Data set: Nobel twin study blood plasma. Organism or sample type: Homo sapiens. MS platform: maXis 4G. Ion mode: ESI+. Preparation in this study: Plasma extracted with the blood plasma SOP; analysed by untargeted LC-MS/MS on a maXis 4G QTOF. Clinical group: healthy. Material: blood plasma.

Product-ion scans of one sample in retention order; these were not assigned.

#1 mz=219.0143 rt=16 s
82.9399:0.593; 84.9565:0.092; 85.0230:0.566; 86.0261:0.136; 90.9702:0.322; 104.9908:0.108; 131.0802:0.146; 134.9950:0.064; 144.0898:0.197; 150.9257:0.115; 158.0103:0.108; 159.0162:0.108; 160.0258:0.312; 160.0554:0.061; 162.0406:1.000; 174.0029:0.088; 177.0424:0.041; 177.0617:0.149; 203.0363:0.193

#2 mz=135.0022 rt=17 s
86.0934:0.048; 87.0965:0.063; 91.0563:0.118; 105.0570:0.046; 128.8885:0.043; 135.0031:1.000

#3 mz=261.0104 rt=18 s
80.9474:1.000; 82.9440:0.269; 135.0019:0.041; 203.0511:0.632

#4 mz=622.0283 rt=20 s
135.0013:0.042; 149.0187:0.060; 164.9198:0.072; 176.0636:0.053; 191.0391:0.047; 203.0527:0.141; 212.9161:0.049; 225.9258:0.042; 228.9133:0.048; 229.9209:0.052; 243.9430:0.072; 245.9406:0.057; 246.9181:0.052; 254.9242:0.042; 258.8143:0.053; 269.9361:0.066; 351.9554:0.059; 393.9707:0.066; 475.9922:0.046; 477.9911:0.070; 539.9998:0.096; 622.0274:1.000

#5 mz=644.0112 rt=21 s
134.9768:0.027; 135.0030:0.085; 149.0197:0.028; 162.0499:0.062; 164.9201:0.096; 176.0664:0.081; 191.0393:0.028; 202.0485:0.041; 203.0508:0.174; 224.8688:0.039; 227.0472:0.033; 238.8530:0.029; 289.9263:0.030; 306.9770:0.035; 317.9888:0.039; 344.9907:0.034; 375.0625:0.027; 432.9040:0.030; 446.9785:0.029; 524.7953:0.029; 606.8977:0.027; 644.0088:1.000

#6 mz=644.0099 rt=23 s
134.0183:0.036; 135.0023:0.108; 149.0166:0.090; 164.9222:0.126; 169.9863:0.027; 176.0673:0.111; 203.0524:0.165; 222.8804:0.033; 226.0486:0.087; 234.9829:0.058; 258.1030:0.030; 280.8371:0.035; 282.8377:0.035; 289.9417:0.043; 304.9726:0.034; 306.9964:0.047; 322.8272:0.039; 359.0296:0.037; 376.9079:0.036; 462.8175:0.037; 523.9080:0.030; 644.0122:1.000

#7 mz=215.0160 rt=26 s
86.0634:0.119; 86.0946:0.180; 87.0810:0.096; 87.1010:0.140; 90.9013:0.086; 90.9777:0.079; 112.9728:0.075; 113.0210:0.040; 126.9617:0.065; 132.1010:0.164; 133.1064:0.063; 137.0297:0.089; 139.1151:0.098; 168.1060:0.058; 176.0644:0.140; 189.1133:0.075; 190.9864:0.072; 208.9829:0.044; 215.0170:1.000

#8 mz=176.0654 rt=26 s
83.0213:0.221; 84.9584:0.089; 92.8981:0.081; 115.0885:0.058; 116.0668:0.060; 121.9300:0.067; 128.9887:0.060; 130.0957:0.087; 131.9220:0.096; 134.0478:0.110; 147.1171:0.078; 151.9350:0.056; 158.0932:0.143; 159.0730:0.087; 159.0929:0.072; 176.0656:1.000

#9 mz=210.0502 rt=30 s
80.9472:0.290; 82.9439:0.424; 83.0214:0.170; 84.9585:0.254; 86.0975:0.326; 94.0662:0.393; 109.0267:0.152; 117.0006:0.344; 117.9872:0.210; 120.0464:0.344; 121.0619:0.201; 128.0250:0.228; 132.1010:1.000; 150.0511:0.170; 152.0688:0.219; 163.0266:0.188; 163.0872:0.290; 174.9926:0.196; 176.0548:0.165; 192.0667:0.540; 192.1088:0.174; 210.0482:0.237

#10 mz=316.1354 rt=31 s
80.9471:0.149; 100.1132:0.137; 132.0995:0.130; 135.0007:0.302; 138.0516:0.126; 145.1005:0.126; 149.0144:0.126; 162.0510:0.168; 176.0631:0.141; 185.0316:0.145; 189.9688:0.137; 193.0733:0.137; 195.9703:0.134; 196.0929:0.805; 205.2103:0.149; 228.9344:0.130; 256.0405:0.149; 264.0243:0.210; 272.0056:0.137; 285.0260:0.156; 291.0463:0.179; 316.1385:1.000

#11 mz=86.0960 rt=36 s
84.9589:0.101; 86.0593:0.108; 86.0959:1.000

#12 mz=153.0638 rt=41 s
81.0663:0.117; 91.9468:0.059; 93.0359:0.117; 97.0655:0.089; 105.0105:0.111; 108.0240:0.157; 108.9889:0.080; 113.9637:0.077; 117.0279:0.145; 122.0198:0.080; 125.0064:0.080; 125.0704:0.114; 133.9711:0.077; 135.9436:0.105; 136.0335:0.080; 136.0726:0.083; 153.0656:1.000

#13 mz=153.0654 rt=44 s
76.9973:0.224; 119.0341:0.141; 131.9748:0.170; 133.9261:0.145; 136.0406:0.108; 153.0669:1.000

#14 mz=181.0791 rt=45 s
91.0548:0.103; 95.9695:0.147; 97.9688:0.349; 100.1042:0.103; 101.0061:0.122; 112.9518:0.099; 113.9627:0.336; 119.0515:0.125; 121.0988:0.106; 123.0420:0.096; 129.0750:0.141; 130.9641:0.163; 131.9720:0.099; 136.0749:0.397; 141.9582:0.449; 147.0050:0.112; 148.9756:0.183; 154.0957:0.128; 159.9699:1.000; 164.9410:0.154; 165.0545:0.269; 181.0792:0.423

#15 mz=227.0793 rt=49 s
81.0713:0.268; 84.9618:0.218; 88.9695:0.146; 100.1092:0.146; 120.0816:1.000; 121.0822:0.150; 127.9747:0.209; 134.9463:0.150; 136.0621:0.205; 137.1350:0.150; 141.9571:0.186; 142.0871:0.232; 145.9530:0.200; 161.9621:0.159; 162.0154:0.173; 166.0860:0.754; 179.9827:0.159; 186.9645:0.168; 203.0001:0.191; 204.9671:0.155; 224.0383:0.214; 227.0786:0.996

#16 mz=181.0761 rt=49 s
81.0600:0.120; 97.9667:0.438; 111.0465:0.170; 112.9566:0.124; 113.9578:0.353; 123.0433:0.332; 123.0836:0.198; 124.0521:0.110; 133.9556:0.138; 136.0767:1.000; 139.9586:0.159; 141.9583:0.329; 153.0965:0.152; 156.1363:0.191; 157.9745:0.187; 159.9698:0.675; 163.0261:0.110; 163.1440:0.124; 165.0549:0.399; 176.0268:0.117; 177.9748:0.127; 181.0739:0.562

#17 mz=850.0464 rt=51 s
161.0183:0.099; 186.0055:0.125; 204.9981:0.110; 210.0493:0.166; 232.9638:0.108; 245.9307:0.105; 249.0582:0.090; 299.0030:0.093; 449.9482:0.131; 488.0733:0.102; 492.8327:0.110; 518.8636:0.093; 527.2051:0.142; 592.9423:0.186; 630.1933:0.116; 675.9964:0.180; 752.8271:0.122; 792.3333:0.116; 808.0046:1.000; 808.0777:0.116; 809.0134:0.244; 850.0554:0.192

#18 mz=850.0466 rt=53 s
116.9979:0.104; 174.0814:0.071; 207.9540:0.063; 243.9422:0.067; 261.0478:0.086; 342.9689:0.082; 360.9291:0.073; 383.9727:0.063; 411.9348:0.094; 459.0176:0.082; 520.9943:0.067; 523.9110:0.067; 580.2540:0.100; 593.9931:0.100; 653.9438:0.080; 669.0406:0.065; 669.0836:0.069; 675.9828:0.090; 766.5975:0.065; 808.0014:1.000; 809.0001:0.069; 850.0413:0.141

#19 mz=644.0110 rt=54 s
170.0737:0.090; 203.0535:0.085; 234.9460:0.082; 258.8191:0.076; 258.9294:0.066; 301.0851:0.082; 336.0444:0.060; 364.9825:0.071; 394.9750:0.071; 399.9474:0.107; 414.0287:0.107; 418.0574:0.055; 428.0273:0.063; 438.8516:0.104; 441.0239:0.074; 465.8913:0.115; 527.1164:0.060; 531.9218:0.134; 559.0599:0.079; 590.9491:0.068; 608.8807:0.076; 644.0142:1.000

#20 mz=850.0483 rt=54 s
128.9975:0.131; 155.9845:0.144; 173.9937:0.100; 210.0508:0.100; 227.0756:0.109; 238.9514:0.128; 245.9481:0.153; 246.9279:0.112; 266.9240:0.103; 273.0120:0.103; 358.0378:0.128; 430.0983:0.109; 542.0551:0.162; 622.0182:0.122; 674.8978:0.103; 675.9987:0.122; 677.9946:0.156; 712.8510:0.112; 782.1221:0.119; 807.8994:0.122; 807.9995:1.000; 809.0205:0.184

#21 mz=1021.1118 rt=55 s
99.9254:0.042; 100.1111:1.000; 101.1139:0.113; 175.0319:0.040; 210.0460:0.052; 341.9545:0.055; 404.8775:0.052; 612.8438:0.040; 631.0219:0.040; 659.0392:0.055; 735.0399:0.052; 802.3032:0.059; 811.8255:0.040; 872.0301:0.044; 922.0105:0.164; 923.0153:0.062

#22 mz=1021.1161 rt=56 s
83.0216:0.042; 100.1111:1.000; 101.1139:0.199; 204.0530:0.054; 210.0119:0.041; 308.0062:0.055; 501.9422:0.049; 547.8419:0.054; 678.8135:0.055; 779.7945:0.049; 838.3962:0.055; 922.0234:0.064; 923.0087:0.102

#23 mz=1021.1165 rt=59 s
83.0840:0.096; 83.9906:0.110; 98.9120:0.094; 100.1127:1.000; 101.1136:0.064; 210.0461:0.128; 227.9283:0.088; 274.9118:0.091; 392.9785:0.107; 409.8473:0.070; 458.0172:0.112; 503.7746:0.067; 647.9224:0.064; 658.7662:0.070; 663.5350:0.080; 673.4894:0.059; 730.9169:0.096; 775.8657:0.075; 784.1009:0.078; 800.1733:0.134; 807.9954:0.059; 922.0068:0.380

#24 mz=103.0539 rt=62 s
84.9598:0.351; 103.0541:1.000

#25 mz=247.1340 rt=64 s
84.9595:0.125; 99.9323:0.129; 116.9836:0.146; 118.0621:0.142; 118.0882:0.186; 119.0794:0.159; 123.9650:0.146; 130.0547:0.166; 145.9293:0.122; 146.0614:0.254; 159.9717:0.112; 163.0267:0.122; 169.0372:0.132; 171.0343:0.122; 176.9855:0.142; 178.9650:0.139; 179.0278:0.115; 188.0713:1.000; 205.9789:0.125; 207.0176:0.129; 225.0307:0.122; 247.1359:0.275

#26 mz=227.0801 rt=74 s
112.9699:0.053; 120.0795:0.384; 125.9852:0.042; 141.9566:0.041; 141.9819:0.046; 147.0811:0.041; 161.9659:0.047; 162.0095:0.063; 165.0079:0.047; 166.0863:1.000; 167.0909:0.106; 168.0975:0.041; 170.0769:0.067; 180.8948:0.052; 216.9476:0.046

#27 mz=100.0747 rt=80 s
87.5299:0.212; 88.0238:0.154; 100.0745:1.000

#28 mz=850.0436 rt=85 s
141.0457:0.092; 155.9801:0.225; 203.0298:0.157; 257.1017:0.086; 261.8541:0.104; 267.9403:0.098; 354.9933:0.092; 392.0016:0.124; 501.0652:0.130; 516.0603:0.104; 541.9476:0.104; 562.9761:0.112; 563.9857:0.195; 571.9962:0.115; 596.6014:0.154; 677.9200:0.107; 696.4187:0.086; 697.4550:0.089; 777.2156:0.104; 790.0691:0.124; 808.0045:1.000; 809.0101:0.237

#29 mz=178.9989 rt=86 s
84.9579:0.615; 91.0730:0.692; 106.9898:0.492; 113.9684:0.754; 116.9761:0.446; 118.9387:0.539; 124.0507:0.461; 124.9981:0.584; 128.9678:0.215; 136.9519:0.277; 139.9660:0.477; 144.0170:0.631; 150.0135:1.000; 150.0889:0.677; 157.9785:0.831; 160.9756:0.400; 161.0611:0.738

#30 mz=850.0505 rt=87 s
83.0226:0.141; 166.0210:0.092; 175.9810:0.092; 212.9168:0.095; 245.9353:0.181; 299.9276:0.095; 317.9293:0.147; 348.9780:0.118; 372.9659:0.095; 377.0417:0.112; 399.9471:0.095; 471.9816:0.098; 523.9626:0.103; 543.9440:0.124; 652.8170:0.141; 675.9527:0.184; 774.2969:0.147; 788.8508:0.103; 807.9219:0.141; 807.9969:1.000; 809.0224:0.138; 809.9977:0.095

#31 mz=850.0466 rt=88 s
80.9512:0.146; 83.0199:0.100; 104.0999:0.097; 157.0276:0.118; 167.9406:0.081; 175.0359:0.093; 225.9325:0.081; 227.9227:0.093; 250.9140:0.112; 319.9325:0.125; 404.7929:0.093; 440.9467:0.090; 456.8545:0.115; 456.9333:0.090; 461.0619:0.081; 462.8772:0.106; 676.9863:0.097; 807.9959:1.000; 808.9887:0.203; 810.0378:0.112; 830.9506:0.118; 850.0400:0.150

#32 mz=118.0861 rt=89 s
115.9613:0.033; 118.0863:1.000

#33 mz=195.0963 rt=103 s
97.0080:0.456; 106.9945:0.309; 108.0870:0.456; 109.1026:0.500; 125.0100:0.177; 128.0697:0.221; 130.9741:0.530; 135.0450:1.000; 136.0382:0.265; 143.0958:0.412; 149.0166:0.868; 157.0082:0.603; 158.9224:0.294; 162.0481:0.471; 164.9509:0.309; 173.9834:0.897; 178.9782:0.309; 179.1024:0.382

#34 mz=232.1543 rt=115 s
84.0774:0.134; 84.9582:0.524; 85.0309:0.576; 85.0671:0.134; 89.9387:0.147; 126.0349:0.134; 128.9494:0.247; 128.9820:0.147; 131.9277:0.147; 133.9624:0.273; 146.9629:0.160; 162.9660:0.182; 165.9018:0.130; 166.9505:0.139; 168.9548:0.147; 169.0168:0.139; 173.0800:0.381; 181.0375:0.139; 184.9644:0.242; 185.1046:0.333; 192.9542:0.156; 232.1557:1.000

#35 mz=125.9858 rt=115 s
82.0644:0.106; 84.9596:1.000; 97.0312:0.103; 98.0587:0.098

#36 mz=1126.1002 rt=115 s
144.0789:0.075; 146.0581:0.152; 188.0712:1.000; 189.0803:0.065; 203.0549:0.065; 205.0958:0.862; 206.1072:0.074; 208.0922:0.050; 291.0051:0.044; 922.0062:0.327; 923.0084:0.082; 924.0256:0.049; 943.9825:0.084

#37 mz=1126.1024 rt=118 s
118.0616:0.065; 146.0580:0.194; 188.0694:1.000; 189.0708:0.073; 205.0969:0.882; 206.1024:0.074; 545.9698:0.050; 922.0058:0.442; 923.0132:0.072

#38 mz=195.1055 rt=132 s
81.0330:0.413; 86.0590:0.347; 89.0605:0.360; 98.0602:0.413; 98.9719:0.587; 113.9691:0.347; 131.9383:0.440; 135.0443:0.787; 138.0648:0.694; 139.0864:0.347; 146.9774:0.387; 151.0878:0.320; 151.9776:0.654; 154.0481:0.440; 160.0260:1.000; 168.9228:0.493; 178.1159:0.293; 179.1037:0.320; 184.9976:0.507

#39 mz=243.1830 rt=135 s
85.0314:0.107; 86.0896:0.112; 97.9701:0.099; 116.9669:0.156; 118.0590:0.096; 133.0473:0.096; 139.0746:0.096; 145.0517:0.153; 156.0283:0.107; 156.0658:0.123; 159.9680:0.192; 169.0762:0.222; 173.1239:0.140; 181.1376:0.121; 185.0280:0.099; 193.1326:0.225; 197.0068:0.134; 201.0038:0.118; 219.0160:0.096; 225.1238:0.208; 238.0958:0.186; 243.1829:1.000

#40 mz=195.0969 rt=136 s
89.0585:0.033; 123.0433:0.071; 125.0613:0.077; 132.9598:0.166; 135.0436:0.396; 135.1544:0.059; 137.0698:0.106; 138.0643:0.124; 155.0331:0.080; 156.0019:0.098; 171.0255:0.124; 173.0248:0.068; 178.0481:0.062; 195.0979:1.000

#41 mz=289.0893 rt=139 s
85.0668:0.085; 113.0585:0.096; 121.0605:0.064; 141.0011:0.120; 141.1281:0.090; 145.0648:0.120; 145.8994:0.101; 167.0713:0.080; 181.0499:0.085; 192.0929:0.104; 200.0129:0.106; 202.1061:0.077; 209.1071:0.074; 216.1094:0.077; 219.0247:0.074; 227.0124:0.090; 247.9594:0.074; 252.1086:0.074; 254.0255:0.074; 265.0351:0.096; 287.1047:0.234; 289.0869:1.000

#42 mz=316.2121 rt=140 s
85.0290:0.104; 102.0891:0.394; 115.0400:0.145; 126.0553:0.145; 149.0138:0.108; 150.0594:0.155; 159.0681:0.121; 176.0896:0.229; 181.0853:0.138; 185.1688:0.138; 189.0250:0.135; 195.1397:0.175; 196.0848:0.108; 241.0006:0.141; 257.1011:0.121; 268.9283:0.125; 269.9395:0.155; 271.8618:0.115; 273.0213:0.226; 282.1105:0.125; 295.0331:0.135; 316.2144:1.000

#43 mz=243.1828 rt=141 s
81.0687:0.041; 85.0265:0.273; 102.0882:0.182; 103.0760:0.050; 113.9652:0.045; 123.1152:0.176; 129.0994:0.044; 155.0039:0.046; 155.1027:0.049; 159.0055:0.055; 159.9648:0.098; 168.1018:0.043; 177.9816:0.058; 184.1700:0.045; 185.0396:0.055; 186.9881:0.049; 196.0305:0.053; 196.1286:0.041; 201.0143:0.054; 213.1316:0.052; 224.0336:0.045; 243.1826:1.000

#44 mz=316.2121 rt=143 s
84.0888:0.123; 102.0898:0.175; 115.0395:0.091; 123.1192:0.121; 136.8997:0.087; 137.0558:0.073; 156.0692:0.119; 159.0637:0.220; 166.0720:0.119; 176.0895:0.109; 181.0036:0.075; 182.1083:0.073; 193.1383:0.075; 216.0311:0.095; 216.1241:0.381; 236.0815:0.091; 243.0187:0.073; 248.9593:0.073; 261.1468:0.091; 291.9271:0.129; 300.1984:0.079; 316.2131:1.000

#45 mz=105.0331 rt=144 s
77.0372:0.210; 105.0331:1.000

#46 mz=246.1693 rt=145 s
85.0271:0.795; 86.0339:0.064; 97.0655:0.081; 118.0661:0.103; 129.0728:0.098; 143.0730:0.083; 144.1004:0.110; 146.0604:0.192; 157.9869:0.081; 168.8474:0.061; 173.0130:0.068; 183.0269:0.076; 185.0788:0.092; 187.0768:0.066; 187.1000:0.444; 187.1540:0.061; 188.0695:0.501; 188.1058:0.068; 189.0778:0.094; 193.1179:0.061; 199.0263:0.110; 246.1667:1.000

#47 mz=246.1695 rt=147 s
85.0284:0.339; 86.0972:0.055; 98.0932:0.056; 118.0636:0.074; 125.0432:0.071; 133.0987:0.056; 136.9519:0.079; 136.9688:0.059; 137.9665:0.093; 143.0695:0.050; 146.0574:0.121; 158.9884:0.053; 171.0994:0.053; 176.9787:0.055; 181.1005:0.051; 185.0147:0.066; 187.0977:0.132; 188.0374:0.051; 188.0729:0.141; 227.1709:0.051; 232.1145:0.064; 246.1714:1.000

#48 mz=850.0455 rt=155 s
77.0182:0.171; 86.0574:0.147; 153.0259:0.167; 167.9385:0.155; 171.0977:0.190; 185.0959:0.242; 226.7878:0.147; 232.9926:0.182; 287.0947:0.179; 288.0042:0.131; 331.1717:0.135; 385.9952:0.171; 434.0829:0.175; 489.5168:0.179; 543.9601:0.159; 558.9810:0.131; 657.0547:0.135; 672.1833:0.159; 693.0463:0.163; 808.0042:1.000; 809.0160:0.218; 850.0519:0.190

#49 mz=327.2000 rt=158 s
89.0585:1.000; 121.0648:0.170; 131.0710:0.145; 133.0846:0.630; 134.0864:0.179; 134.9276:0.170; 147.9798:0.217; 177.1137:0.204; 181.0119:0.200; 182.0200:0.230; 183.0923:0.200; 196.0056:0.208; 201.0420:0.157; 239.1519:0.179; 246.8712:0.187; 262.9853:0.204; 280.9949:0.306; 299.0075:0.140; 302.9645:0.162; 304.0149:0.149; 309.1904:0.238; 327.2039:0.774

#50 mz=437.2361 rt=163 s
84.0806:0.075; 130.0517:0.075; 138.0557:0.073; 154.9728:0.075; 163.0080:0.084; 163.0612:0.093; 166.0594:0.070; 169.0165:0.084; 180.9911:0.077; 201.0885:0.100; 202.1143:0.077; 231.1205:0.075; 250.9179:0.100; 251.0350:0.077; 254.9028:0.073; 263.0938:0.086; 281.0651:0.073; 323.0057:0.095; 329.0292:0.091; 367.0561:0.114; 380.9153:0.084; 437.2339:1.000

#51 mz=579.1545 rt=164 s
144.9969:0.090; 258.8190:0.106; 299.1332:0.112; 299.1775:0.235; 301.0734:1.000; 302.0749:0.148; 303.0695:0.104; 340.0722:0.104; 346.0803:0.106; 348.9326:0.115; 359.0939:0.092; 372.0598:0.092; 379.1017:0.106; 441.0454:0.090; 487.9871:0.106; 489.1671:0.106; 491.0170:0.090; 501.3331:0.134; 502.3425:0.160; 511.1331:0.090; 566.1061:0.101; 567.7369:0.106

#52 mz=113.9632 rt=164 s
90.9455:0.063; 113.9634:1.000

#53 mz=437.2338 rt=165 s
88.0365:0.086; 144.9294:0.066; 162.0314:0.081; 162.0599:0.081; 199.0241:0.062; 210.0574:0.051; 211.1398:0.081; 228.0091:0.059; 229.1216:0.059; 256.9194:0.061; 257.1341:0.064; 260.0771:0.053; 260.8789:0.059; 262.9916:0.070; 285.0540:0.057; 295.1169:0.059; 366.1543:0.053; 366.9250:0.072; 383.9614:0.062; 392.1874:0.059; 423.1582:0.079; 437.2332:1.000

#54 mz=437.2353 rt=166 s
115.9590:0.056; 129.1032:0.080; 140.0663:0.053; 202.1048:0.135; 204.9600:0.074; 221.9967:0.050; 235.1026:0.049; 283.9885:0.063; 284.1812:0.066; 292.0201:0.050; 295.1201:0.050; 314.9495:0.045; 336.1313:0.055; 337.1935:0.050; 343.9641:0.060; 345.1468:0.055; 348.1209:0.067; 368.8033:0.075; 403.0225:0.064; 413.0256:0.053; 417.2635:0.074; 437.2343:1.000

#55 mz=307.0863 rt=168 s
96.0665:0.069; 123.0766:0.078; 124.0862:0.338; 125.0153:0.074; 148.0522:0.137; 161.0070:0.093; 161.0777:0.082; 167.0625:0.089; 186.0321:0.258; 203.0792:0.085; 204.0448:0.306; 218.0296:0.074; 227.1179:0.072; 241.1152:0.250; 247.0668:0.080; 251.0170:0.082; 257.2401:0.082; 273.9866:0.078; 299.0121:0.069; 301.7905:0.093; 305.2430:0.100; 307.0826:1.000

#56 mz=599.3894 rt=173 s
84.0443:0.141; 101.0850:0.206; 102.0879:0.324; 115.0357:0.153; 159.0667:0.130; 216.1239:0.317; 242.9274:0.134; 267.1179:0.134; 305.0513:0.141; 321.1238:0.198; 339.0146:0.134; 370.9905:0.134; 408.0846:0.149; 417.2404:0.145; 457.4960:0.168; 474.4972:0.168; 495.9600:0.237; 504.1681:0.176; 510.0370:0.134; 553.3050:0.145; 597.2925:0.298; 599.3925:1.000

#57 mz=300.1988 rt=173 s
81.0689:0.089; 95.0858:0.045; 102.0906:0.386; 103.0933:0.042; 123.1186:0.101; 145.0502:0.065; 159.0665:0.109; 193.1115:0.048; 193.1385:1.000; 202.1071:0.222; 206.1456:0.088; 216.1234:0.157; 217.1229:0.063; 234.1777:0.073; 300.1983:0.745

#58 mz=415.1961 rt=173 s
81.0345:0.384; 86.0621:0.808; 86.0967:1.000; 87.0945:0.368; 89.0591:0.656; 110.0736:0.944; 132.8951:0.496; 147.0597:0.360; 173.1279:0.624; 175.1012:0.352; 177.1146:0.352; 184.0722:0.384; 215.0730:0.432; 216.1223:0.904; 219.1313:0.744; 292.9687:0.368; 296.1477:0.480; 327.2036:0.384; 349.6513:0.368; 381.9598:0.416; 407.1863:0.416; 413.1788:0.368

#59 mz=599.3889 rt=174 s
102.0900:0.147; 110.0213:0.107; 159.0630:0.127; 159.1100:0.179; 169.0605:0.244; 228.0740:0.104; 298.2070:0.274; 298.8892:0.107; 323.1133:0.124; 334.1034:0.156; 342.0497:0.107; 370.9761:0.098; 377.0693:0.124; 386.0419:0.124; 438.1530:0.176; 440.2152:0.104; 467.8311:0.114; 475.0619:0.104; 487.1936:0.124; 545.9606:0.156; 551.1479:0.114; 599.3889:1.000

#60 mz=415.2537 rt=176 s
89.0576:0.751; 123.1157:0.251; 133.0865:1.000; 134.0978:0.111; 145.0490:0.128; 159.0658:0.104; 177.1105:0.654; 179.0967:0.097; 202.1098:0.389; 216.1270:0.393; 221.1458:0.114; 232.0816:0.104; 265.1662:0.111; 282.1672:0.102; 303.1849:0.095; 318.9314:0.107; 371.2376:0.171; 395.0237:0.100; 406.8860:0.095; 413.2183:0.287; 413.2664:0.100; 415.2556:0.666

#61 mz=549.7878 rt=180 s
83.0212:0.221; 110.0691:0.374; 144.0833:0.253; 158.0903:0.305; 159.0822:0.226; 166.0639:0.253; 184.1565:0.221; 195.0919:0.200; 196.9456:0.195; 246.1122:0.189; 279.1229:0.253; 293.1816:0.195; 318.1530:0.263; 391.2220:0.210; 403.0959:0.195; 431.2251:0.210; 487.0950:0.247; 495.2458:0.384; 518.5057:0.200; 526.9956:0.395; 546.2590:0.195; 549.7852:1.000

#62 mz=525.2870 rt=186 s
86.0947:0.073; 112.0785:0.082; 133.0861:0.081; 186.0682:0.116; 215.0300:0.066; 252.9350:0.062; 283.0992:0.066; 296.0220:0.069; 305.0991:0.066; 308.8347:0.060; 332.0549:0.064; 339.9221:0.067; 350.1884:0.073; 393.9802:0.060; 409.9887:0.062; 435.6837:0.077; 442.9892:0.075; 452.7428:0.060; 498.5853:0.101; 500.4397:0.060; 523.6614:0.073; 525.2857:1.000

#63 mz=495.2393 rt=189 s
110.0716:0.074; 121.9846:0.070; 188.0839:0.089; 203.0585:0.072; 211.0620:0.076; 221.0254:0.093; 230.1600:0.072; 231.0714:0.076; 233.1016:0.099; 238.1444:0.076; 275.1131:0.078; 279.0395:0.076; 302.6747:0.081; 309.9088:0.101; 323.0314:0.074; 325.9704:0.089; 384.0978:0.076; 424.0621:0.117; 429.9861:0.091; 451.6683:0.072; 481.1855:0.087; 495.2463:1.000
